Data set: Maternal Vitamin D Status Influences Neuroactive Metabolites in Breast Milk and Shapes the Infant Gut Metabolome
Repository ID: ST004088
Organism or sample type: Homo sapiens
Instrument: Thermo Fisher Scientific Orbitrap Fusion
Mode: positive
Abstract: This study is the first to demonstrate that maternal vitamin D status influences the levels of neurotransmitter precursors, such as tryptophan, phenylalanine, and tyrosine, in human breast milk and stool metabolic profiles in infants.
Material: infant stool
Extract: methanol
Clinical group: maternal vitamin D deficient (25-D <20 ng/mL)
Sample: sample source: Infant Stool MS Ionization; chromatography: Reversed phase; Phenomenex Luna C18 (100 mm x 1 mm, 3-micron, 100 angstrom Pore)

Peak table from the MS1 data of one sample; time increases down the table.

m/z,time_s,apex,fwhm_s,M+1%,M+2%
615.4860,1617,1.6e4,10,-,-
643.5863,1618,1.1e5,14,46,9
311.2944,1618,9.4e4,8,23,-
263.2369,1618,8.6e4,9,-,-
547.4388,1618,7.8e4,5,40,9
367.1891,1618,6.6e4,9,23,44
416.3733,1618,5.3e4,10,28,-
184.9856,1618,4.4e4,105,-,-
475.3993,1618,3.7e4,11,29,-
639.5551,1618,2.9e4,13,45,-
641.5707,1618,2.3e4,10,54,-
597.4564,1618,2.0e4,10,-,-
186.9810,1618,1.8e4,36,-,-
529.4280,1618,1.7e4,5,43,-
141.9833,1619,7.4e4,10,-,-
147.0652,1620,5.7e4,15,8,-
112.0180,1623,1.0e5,6,-,-
162.0761,1623,8.2e4,355,-,-
570.4568,1623,5.7e4,10,33,7
553.4305,1623,2.7e4,10,-,-
267.2682,1623,1.5e4,13,-,-
575.4122,1624,3.6e4,10,33,-
371.3286,1627,6.6e4,42,-,-
147.0652,1627,5.0e4,12,-,-
146.9803,1627,8.0e4,22,-,-
526.4308,1627,7.0e4,9,-,-
531.3862,1627,4.8e4,9,-,-
509.4044,1627,2.7e4,11,-,-
141.9833,1629,7.5e4,3,-,-
379.2383,1629,2.8e4,11,-,-
142.0264,1629,2.8e4,12,-,-
527.4341,1629,1.9e4,9,-,-
427.2452,1630,1.5e4,9,28,-
112.0180,1631,9.4e4,4,-,-
141.9833,1633,7.0e4,46,-,-
256.2635,1634,1.4e5,9,19,-
510.3702,1634,6.5e4,10,31,5
482.4047,1634,5.1e4,10,31,-
385.1670,1634,4.9e4,8,24,42
487.3602,1634,4.7e4,9,-,-
